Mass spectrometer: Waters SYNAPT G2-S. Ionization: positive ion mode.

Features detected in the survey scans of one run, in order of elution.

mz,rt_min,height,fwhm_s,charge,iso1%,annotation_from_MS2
634.3124,7.91,1.1e4,20,1,40,
379.1420,7.97,5.6e4,16,-,-,
335.1527,7.97,3.9e4,16,-,-,
262.1644,8.05,2.0e5,17,1,11,
138.0553,8.05,1.3e5,17,1,8,
120.1022,8.05,1.0e5,21,1,6,
102.0918,8.05,4.4e4,21,1,6,
201.9334,8.05,1.3e4,25,-,-,
144.0478,8.11,2.8e4,17,-,-,
122.0715,8.11,2.6e4,22,-,-,
265.1113,8.11,7.9e3,22,-,-,
185.9595,8.11,7.8e3,25,-,-,
204.1229,8.19,2.4e5,17,1,8,
136.0760,8.19,9.4e4,17,-,-,
119.0494,8.19,7.0e4,17,1,8,
123.0445,8.19,4.7e4,17,-,-,
147.0443,8.19,4.2e4,17,-,-,
165.0546,8.19,3.2e4,17,-,-,
145.0498,8.19,2.4e4,17,-,-,
430.1552,8.19,1.7e4,13,-,-,
182.0812,8.19,1.0e4,17,-,-,
118.0656,8.19,1.0e4,17,-,-,
811.0282,8.25,1.6e4,53,1,18,
126.0222,8.33,1.1e5,16,-,-,
414.0002,8.33,4.0e4,26,1,11,
357.2484,8.33,2.6e4,29,1,20,
288.9859,8.33,2.5e4,29,-,-,
789.0445,8.33,2.0e4,21,1,30,
108.0117,8.33,1.8e4,16,-,-,
539.0190,8.33,1.6e4,21,-,-,
251.0361,8.33,1.2e4,16,-,-,
188.1281,8.33,9.3e3,16,-,-,
773.0735,8.39,1.6e5,21,1,18,
276.1435,8.39,1.2e5,21,1,12,
258.1330,8.39,5.2e4,21,1,13,
230.1384,8.39,3.5e4,21,1,15,
163.9776,8.39,1.6e4,21,-,-,
273.0172,8.39,8.1e3,24,-,-,
186.0870,8.46,8.6e4,16,-,-,
316.1358,8.46,2.1e4,30,-,-,
332.1096,8.46,2.0e4,25,1,14,
234.1486,8.46,1.9e4,16,-,-,
206.1019,8.46,1.5e4,21,-,-,
148.0967,8.46,1.3e4,16,-,-,
402.1250,8.46,1.1e4,16,-,-,
205.0679,8.46,1.1e4,16,-,-,
310.1277,8.46,9.1e3,33,-,-,
795.0551,8.46,8.2e3,58,-,-,
136.0620,8.54,1.2e5,12,-,-,
110.0715,8.54,7.7e4,14,-,-,
156.0767,8.54,3.1e4,21,-,-,
617.3587,8.54,2.9e4,17,-,-,
144.0656,8.54,1.9e4,17,-,-,
635.1560,8.54,1.0e4,26,-,-,
157.0607,8.54,7.8e3,12,-,-,
111.0556,8.54,7.8e3,12,-,-,
248.1489,8.60,3.1e6,17,1,10,
189.0757,8.60,1.3e5,17,-,-,
379.1196,8.60,3.9e4,17,-,-,
348.1689,8.60,3.5e4,17,-,-,
203.0523,8.60,3.2e4,17,-,-,
240.0532,8.60,2.6e4,12,-,-,
103.0392,8.60,2.6e4,17,-,-,
460.1672,8.60,2.5e4,12,-,-,
395.0933,8.60,2.4e4,17,-,-,
145.0497,8.60,2.0e4,17,-,-,
407.2274,8.60,1.7e4,17,-,-,
389.1303,8.60,1.6e4,17,-,-,
144.1021,8.60,1.1e4,21,-,-,
212.1042,8.60,1.1e4,12,-,-,
364.1202,8.68,1.8e5,17,1,12,
277.0892,8.68,3.2e4,17,-,-,
162.1126,8.68,2.2e4,14,-,-,
334.0919,8.68,1.8e4,17,-,-,
307.0425,8.68,1.7e4,17,-,-,
391.1006,8.68,1.1e4,12,-,-,
220.1175,8.68,9.3e3,21,-,-,
134.0813,8.68,8.3e3,17,-,-,
430.3002,8.68,7.9e3,17,-,-,
204.1340,8.74,3.8e5,17,1,8,
380.0940,8.74,2.9e5,14,1,11,
262.1278,8.74,1.2e5,17,-,-,
157.0972,8.74,1.1e5,17,1,8,
244.1171,8.74,5.5e4,21,-,-,
202.0683,8.74,4.0e4,17,-,-,
241.1541,8.74,2.4e4,63,1,16,
158.1288,8.74,2.3e4,17,-,-,
143.0315,8.74,2.0e4,30,-,-,
116.0708,8.74,1.5e4,17,-,-,
244.0781,8.74,1.1e4,17,-,-,
795.3615,8.83,1.3e5,17,-,-,
757.4058,8.83,9.2e4,30,-,-,
516.3116,8.83,7.9e4,16,-,-,
288.2020,8.83,2.5e4,12,-,-,
457.1668,8.89,4.6e5,12,1,19,
481.1639,8.89,2.2e5,12,1,20,
252.0771,8.89,8.3e4,12,-,-,
184.0903,8.89,6.6e4,26,-,-,
310.1145,8.89,3.8e4,12,1,17,
326.1099,8.89,3.6e4,26,-,-,
398.0935,8.89,3.1e4,12,-,-,
354.1039,8.89,1.4e4,21,-,-,
149.0142,8.89,1.1e4,16,-,-,
413.1769,8.89,1.1e4,21,-,-,
208.0877,8.89,1.0e4,16,-,-,
186.1059,8.95,2.6e6,12,1,8,
230.0953,8.95,1.2e6,12,1,9,C9H16N3O2S+
497.1373,8.95,4.6e5,12,1,19,
127.0326,8.95,4.0e5,12,1,5,
459.1815,8.95,3.8e5,12,-,-,
268.0511,8.95,3.4e5,21,1,9,
495.1224,8.95,1.8e5,16,1,20,
176.1280,8.95,1.2e5,16,-,-,
479.1484,8.95,6.4e4,16,1,22,
164.9883,8.95,4.3e4,21,1,6,
185.0969,8.95,3.1e4,16,-,-,
180.9831,8.95,2.0e4,21,-,-,
224.0612,8.95,1.5e4,21,1,12,
436.0492,8.95,1.5e4,16,-,-,
229.0873,8.95,1.4e4,16,-,-,
297.1437,8.95,1.0e4,16,-,-,
392.0596,8.95,9.1e3,16,-,-,
236.0791,8.95,7.9e3,21,-,-,
208.9777,8.95,7.8e3,21,-,-,
203.1387,9.03,2.2e5,14,-,-,
245.1603,9.03,6.9e4,17,-,-,
144.0654,9.03,1.2e4,17,-,-,
160.0968,9.09,1.8e5,17,-,-,C7H14NO3+
100.0760,9.09,2.1e4,17,-,-,
306.0066,9.09,1.6e4,17,-,-,
369.2481,9.09,1.6e4,43,1,20,
758.2178,9.09,1.2e4,30,1,76,
823.3637,9.09,1.1e4,21,-,-,
832.2364,9.09,9.6e3,30,1,75,
283.0615,9.18,2.3e4,17,1,8,
270.0633,9.24,9.9e4,14,1,10,C8H16NO7S+
252.0530,9.24,5.8e4,14,1,10,C8H14NO6S+
290.0087,9.24,4.5e4,17,1,10,
326.0295,9.24,4.4e4,12,-,-,
241.9877,9.24,1.8e4,12,-,-,
201.9335,9.24,1.5e4,30,-,-,
204.0321,9.24,1.1e4,14,-,-,
138.0222,9.24,8.3e3,9,-,-,
452.6978,9.32,1.5e4,21,-,-,
241.0943,9.32,1.5e4,16,-,-,
590.6093,9.32,8.7e3,17,-,-,
190.8905,9.38,8.7e3,25,-,-,
363.9852,9.44,7.7e5,12,1,8,
243.9437,9.44,1.7e5,16,-,-,
308.0192,9.44,4.4e4,16,-,-,
461.9610,9.44,4.3e4,12,-,-,
245.9417,9.44,2.7e4,25,-,-,
126.0221,9.44,1.9e4,12,-,-,
163.9776,9.44,9.4e3,17,-,-,
234.0424,9.44,9.3e3,12,-,-,
469.0950,9.52,1.3e5,22,-,-,
195.9771,9.52,1.1e5,17,-,-,
529.8453,9.52,1.1e4,17,-,-,
431.8656,9.52,1.0e4,14,-,-,
165.9667,9.59,2.6e5,12,-,-,
263.9431,9.59,5.0e4,12,-,-,
507.0505,9.59,3.7e4,26,-,-,
167.9648,9.59,3.2e4,12,-,-,
626.8269,9.59,1.4e4,17,-,-,
530.8462,9.59,1.1e4,17,1,42,
176.8754,9.67,1.2e6,33,1,1,
136.9404,9.67,1.1e5,26,-,-,
234.9167,9.67,6.4e4,22,-,-,
332.8933,9.67,5.9e4,22,-,-,
361.9198,9.67,5.4e4,12,-,-,
372.8281,9.67,4.2e4,26,-,-,
470.8043,9.67,2.4e4,26,-,-,
666.7587,9.67,2.2e4,22,1,34,
568.7816,9.67,2.1e4,22,1,27,
430.8721,9.67,1.7e4,17,-,-,
138.9385,9.67,1.4e4,26,-,-,
374.8262,9.67,1.4e4,26,-,-,
180.8717,9.67,1.3e4,33,-,-,
833.6945,9.67,1.2e4,12,-,-,
290.8826,9.67,1.2e4,22,-,-,
624.7484,9.67,9.5e3,26,-,-,
200.0682,9.73,5.6e4,12,-,-,
314.7865,9.73,2.2e4,38,-,-,
804.6694,9.73,2.0e4,26,-,-,
412.7628,9.73,1.9e4,38,-,-,
806.6673,9.73,1.6e4,26,-,-,
608.7156,9.73,1.4e4,30,-,-,
510.7393,9.73,1.4e4,33,-,-,
330.8177,9.73,1.4e4,33,-,-,
706.6936,9.73,1.1e4,26,-,-,
140.9950,9.73,9.5e3,12,-,-,
610.7144,9.73,9.4e3,26,-,-,
428.7942,9.73,9.1e3,26,-,-,
414.7609,9.73,8.8e3,38,-,-,
708.6900,9.73,8.3e3,26,-,-,
526.7702,9.73,8.3e3,26,-,-,
762.6589,9.73,8.2e3,26,-,-,
162.1124,9.81,7.9e5,21,1,6,C7H16NO3+
103.0393,9.81,5.3e4,21,-,-,
132.0770,9.81,3.4e4,12,-,-,
102.0917,9.81,1.4e4,21,-,-,
370.7526,9.81,1.2e4,45,-,-,
359.9901,9.81,8.5e3,21,-,-,
447.0230,9.93,6.5e4,24,-,-,
639.1993,9.93,2.4e4,12,-,-,
118.0865,9.93,1.7e4,12,-,-,
189.1231,9.93,1.4e4,16,-,-,
302.1588,9.93,1.3e4,33,-,-,
320.0727,9.93,9.4e3,16,-,-,
236.0582,9.93,8.2e3,12,-,-,
190.1436,10.02,1.8e4,17,-,-,
745.4164,10.16,2.0e5,14,-,-,
348.0691,10.16,1.0e5,14,-,-,
130.0502,10.16,7.1e4,17,-,-,
784.3729,10.16,1.8e4,14,-,-,
136.0620,10.22,1.4e5,14,1,5,
422.1042,10.22,8.3e4,12,1,12,
556.2159,10.22,7.6e4,17,-,-,
236.0792,10.22,1.8e4,16,-,-,
229.1178,10.22,1.6e4,17,-,-,
334.1852,10.30,4.9e5,12,-,-,
110.0715,10.30,1.5e5,16,1,6,
276.1449,10.30,8.4e4,16,-,-,
156.0769,10.30,7.1e4,25,1,8,
360.2053,10.30,4.7e4,12,-,-,
231.1700,10.30,3.8e4,12,-,-,
229.1543,10.30,2.9e4,16,1,15,
459.1455,10.30,1.7e4,12,-,-,
248.1123,10.36,8.9e4,12,-,-,
308.0908,10.36,3.2e4,12,-,-,
252.0719,10.36,1.9e4,12,-,-,
555.2318,10.36,1.5e4,16,-,-,
274.1867,10.36,1.0e4,21,-,-,
203.1387,10.36,9.0e3,12,-,-,
146.1178,10.43,2.0e5,16,-,-,
332.1695,10.43,9.3e4,16,1,16,
347.0841,10.43,6.6e4,16,1,14,
273.1074,10.43,5.4e4,16,1,12,
291.1180,10.43,2.2e4,12,-,-,
309.1281,10.43,2.2e4,16,-,-,
104.1073,10.43,1.8e4,16,-,-,
225.0867,10.43,1.5e4,21,-,-,
147.0765,10.43,1.5e4,12,-,-,
296.0649,10.43,1.3e4,12,-,-,
208.0602,10.43,1.0e4,21,-,-,
290.1594,10.51,2.6e6,14,1,12,
350.0832,10.51,5.7e4,21,1,11,
288.1435,10.51,3.9e4,9,-,-,
180.0877,10.51,1.6e4,14,-,-,
176.1283,10.57,2.4e4,21,-,-,
288.2273,10.57,2.4e4,17,-,-,
216.0863,10.57,9.5e3,17,-,-,
276.1436,10.65,1.5e6,14,1,11,
160.1335,10.65,1.2e6,17,1,7,
101.0600,10.65,1.1e5,17,-,-,
270.0635,10.65,6.4e4,12,-,-,
526.0370,10.65,3.0e4,12,-,-,
288.0741,10.65,2.6e4,12,-,-,
488.0817,10.65,2.2e4,12,-,-,
126.0223,10.65,1.9e4,12,-,-,
432.1154,10.65,1.1e4,17,-,-,
758.2180,10.65,9.5e3,54,1,68,
334.1853,10.71,2.9e5,14,-,-,
296.0653,10.71,2.4e5,12,-,-,
236.9923,10.71,4.3e4,12,-,-,
420.1055,10.71,2.2e4,17,-,-,
123.0555,10.71,1.3e4,21,-,-,
452.1860,10.71,1.2e4,12,-,-,
824.6395,10.71,7.8e3,26,-,-,
258.1099,10.80,2.8e6,12,-,-,C8H21NO6P+
104.1075,10.80,1.5e6,12,-,-,
381.0781,10.80,3.4e5,30,1,12,
348.0692,10.80,2.2e5,17,1,11,
560.0765,10.80,1.5e5,16,-,-,C15H24N5O14P2+
184.0732,10.80,1.3e5,12,-,-,C5H15NO4P+
598.0324,10.80,3.9e4,25,-,-,
290.1813,10.80,2.9e4,12,-,-,
442.9635,10.86,1.2e5,12,-,-,
144.0656,10.86,6.3e4,17,-,-,
324.1282,10.86,5.4e4,17,-,-,
136.0619,10.86,4.5e4,17,-,-,
162.0761,10.86,3.9e4,17,-,-,
145.0498,10.86,3.0e4,17,-,-,
320.1694,10.86,2.2e4,16,-,-,
428.0352,10.86,1.6e4,17,-,-,
325.1116,10.86,1.3e4,17,-,-,
127.0391,10.86,1.3e4,17,-,-,
102.0553,10.86,1.1e4,21,-,-,
126.0551,10.86,9.3e3,17,-,-,
163.0601,10.86,9.1e3,17,-,-,
310.1747,10.86,8.3e3,35,-,-,
426.9897,10.92,8.5e4,21,-,-,
369.2120,10.92,5.2e4,21,1,20,
274.0916,10.92,4.9e4,17,-,-,
357.2120,10.92,4.2e4,21,1,20,
159.0765,10.92,1.9e4,12,-,-,
365.1046,11.00,1.6e6,17,1,12,
380.0939,11.00,5.1e4,17,1,12,
328.1111,11.00,4.9e4,12,-,-,
305.0834,11.00,3.5e4,14,1,11,
280.0915,11.00,2.8e4,14,-,-,
345.1259,11.00,1.4e4,14,-,-,
364.1203,11.06,2.3e5,17,-,-,
405.1466,11.06,2.8e4,12,-,-,
245.0623,11.06,1.8e4,12,-,-,
221.0179,11.06,1.3e4,22,-,-,
370.0514,11.15,2.1e5,17,-,-,C10H14N5NaO7P+
316.9199,11.15,7.7e4,21,-,-,
438.9144,11.15,1.9e4,21,-,-,
504.8859,11.15,1.6e4,21,-,-,
610.8498,11.15,1.2e4,21,-,-,
626.8809,11.15,1.0e4,21,-,-,
144.9275,11.15,9.6e3,30,-,-,
716.8132,11.15,8.7e3,21,-,-,
200.0404,11.15,7.9e3,30,-,-,
128.9536,11.21,4.5e5,21,1,1,
104.9926,11.21,1.9e5,17,-,-,
186.9953,11.21,1.4e5,17,-,-,
292.9587,11.21,9.7e4,17,-,-,
268.9977,11.21,7.8e4,17,-,-,
538.9663,11.21,3.5e4,17,-,-,
644.9301,11.21,3.5e4,17,-,-,
398.9222,11.21,2.9e4,21,-,-,
562.9280,11.21,2.9e4,17,-,-,
668.8912,11.21,2.4e4,17,-,-,
480.9246,11.21,2.4e4,17,-,-,
374.9613,11.21,2.4e4,17,-,-,
750.8932,11.21,2.3e4,17,1,39,
250.9484,11.21,2.1e4,21,-,-,
586.8887,11.21,1.9e4,21,-,-,
496.9558,11.21,1.5e4,17,-,-,
414.9522,11.21,1.4e4,17,-,-,
774.8511,11.21,1.3e4,21,1,46,
602.9193,11.21,1.2e4,17,-,-,
684.9209,11.21,1.2e4,17,-,-,
520.9170,11.21,1.2e4,21,-,-,
332.9511,11.21,1.2e4,21,-,-,
692.8532,11.21,9.6e3,17,-,-,
238.9664,11.29,2.0e5,12,-,-,
198.9740,11.29,1.8e5,12,-,-,
164.9298,11.29,1.6e5,12,-,-,
220.9557,11.29,8.7e4,12,-,-,
186.9118,11.29,8.3e4,16,-,-,
260.9480,11.29,5.3e4,17,-,-,
633.0053,11.29,4.9e4,12,-,-,
611.0230,11.29,3.6e4,12,-,-,
353.0918,11.29,1.2e4,21,-,-,
274.9094,11.35,4.6e4,26,-,-,
234.9173,11.35,4.1e4,26,-,-,
340.8809,11.35,3.7e4,26,-,-,
260.1708,11.35,3.7e4,17,-,-,
446.8446,11.35,3.2e4,26,-,-,
615.1729,11.35,2.7e4,26,1,25,
380.8731,11.35,2.6e4,17,-,-,
552.8081,11.35,2.4e4,21,-,-,
356.9121,11.35,2.3e4,26,-,-,
422.8835,11.35,2.0e4,26,-,-,
462.8759,11.35,1.7e4,21,-,-,
631.1464,11.35,1.5e4,16,1,21,
658.7716,11.35,1.5e4,12,-,-,
605.7911,11.35,1.5e4,21,-,-,
486.8367,11.35,1.5e4,17,-,-,
528.8475,11.35,1.4e4,21,-,-,
634.8108,11.35,1.3e4,21,-,-,
544.8781,11.35,1.3e4,21,-,-,
568.8395,11.35,1.3e4,21,-,-,
592.8004,11.35,1.2e4,12,-,-,
764.7357,11.35,1.1e4,21,-,-,
674.8024,11.35,1.0e4,21,-,-,
740.7744,11.35,1.0e4,21,-,-,
408.1456,11.35,1.0e4,26,-,-,
274.9895,11.42,5.2e4,16,-,-,
256.9792,11.42,4.5e4,12,-,-,
142.9482,11.42,3.3e4,16,-,-,
206.9401,11.42,1.5e4,16,-,-,
268.9141,11.42,1.2e4,21,-,-,
228.9220,11.42,1.1e4,12,-,-,
124.9377,11.42,1.1e4,25,-,-,
381.0782,11.50,3.5e4,17,-,-,
330.0767,11.50,1.6e4,14,-,-,
226.0682,11.50,1.1e4,14,-,-,
234.9971,11.56,2.3e4,25,-,-,
120.9663,11.56,7.8e3,30,-,-,
380.0937,11.64,1.6e5,17,1,11,
244.0785,11.64,4.7e4,17,-,-,
542.0657,11.64,2.6e4,17,-,-,
148.0604,11.64,1.4e4,14,-,-,
143.0314,11.64,9.4e3,17,-,-,
758.2175,11.64,8.5e3,30,-,-,
253.0077,11.64,8.1e3,17,-,-,
428.0347,11.70,4.0e5,17,1,10,
450.0164,11.70,2.2e5,17,-,-,
136.0619,11.70,7.5e4,17,-,-,
324.0444,11.70,4.2e4,30,-,-,
348.0690,11.70,3.2e4,30,-,-,
426.9894,11.70,1.3e4,25,-,-,
314.9626,11.70,1.3e4,26,-,-,
364.1202,11.79,8.0e5,25,1,12,C12H23NNaO10+
130.0863,11.79,2.2e4,12,-,-,
684.1994,11.79,9.0e3,90,1,53,
